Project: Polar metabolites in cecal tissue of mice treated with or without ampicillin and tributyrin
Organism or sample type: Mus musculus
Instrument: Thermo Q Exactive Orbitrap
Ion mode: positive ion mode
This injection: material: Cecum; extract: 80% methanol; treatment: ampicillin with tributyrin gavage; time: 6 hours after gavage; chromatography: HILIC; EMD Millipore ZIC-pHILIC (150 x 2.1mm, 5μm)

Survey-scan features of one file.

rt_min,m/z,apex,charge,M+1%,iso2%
7.23,137.059,2.0e5,-,-,-
7.23,57.033,9.7e4,-,-,-
7.23,461.181,2.1e5,1,20,-
7.26,86.060,4.7e5,-,-,-
7.26,102.091,2.3e5,-,-,-
7.26,85.027,1.2e5,-,-,-
7.26,160.043,8.9e4,-,-,-
7.26,59.072,8.5e4,-,-,-
7.27,452.312,4.4e5,1,31,-
7.27,487.176,9.2e4,1,25,-
7.27,521.279,8.5e4,-,-,-
7.27,543.187,6.9e4,1,29,-
7.29,71.049,3.3e5,-,-,-
7.29,59.073,2.9e5,-,-,-
7.29,173.081,2.5e5,-,-,-
7.29,60.081,1.8e5,-,-,-
7.30,655.330,1.0e5,1,36,10
7.32,58.065,5.8e5,-,-,-
7.32,210.133,4.9e5,-,-,-
7.32,58.064,1.8e5,-,-,-
7.32,71.048,6.9e4,-,-,-
7.35,381.163,2.1e5,-,-,-
7.35,261.090,1.9e5,-,-,-
7.35,100.039,1.7e5,-,-,-
7.36,460.276,1.4e5,1,24,-
7.36,611.267,1.0e5,1,34,-
7.38,112.050,6.5e5,-,-,-
7.38,258.108,5.4e5,-,-,-
7.38,350.117,3.5e5,-,-,-
7.38,351.017,3.4e5,-,-,-
7.38,110.060,2.1e5,-,-,-
7.38,191.164,1.2e5,-,-,-
7.38,367.141,1.1e5,-,-,-
7.38,220.108,9.9e4,-,-,-
7.38,200.092,7.1e4,-,-,-
7.39,699.226,4.6e5,1,39,12
7.39,669.356,3.0e5,1,34,8
7.39,469.182,8.5e4,-,-,-
7.42,371.167,7.5e5,-,-,-
7.42,72.974,6.7e5,-,-,-
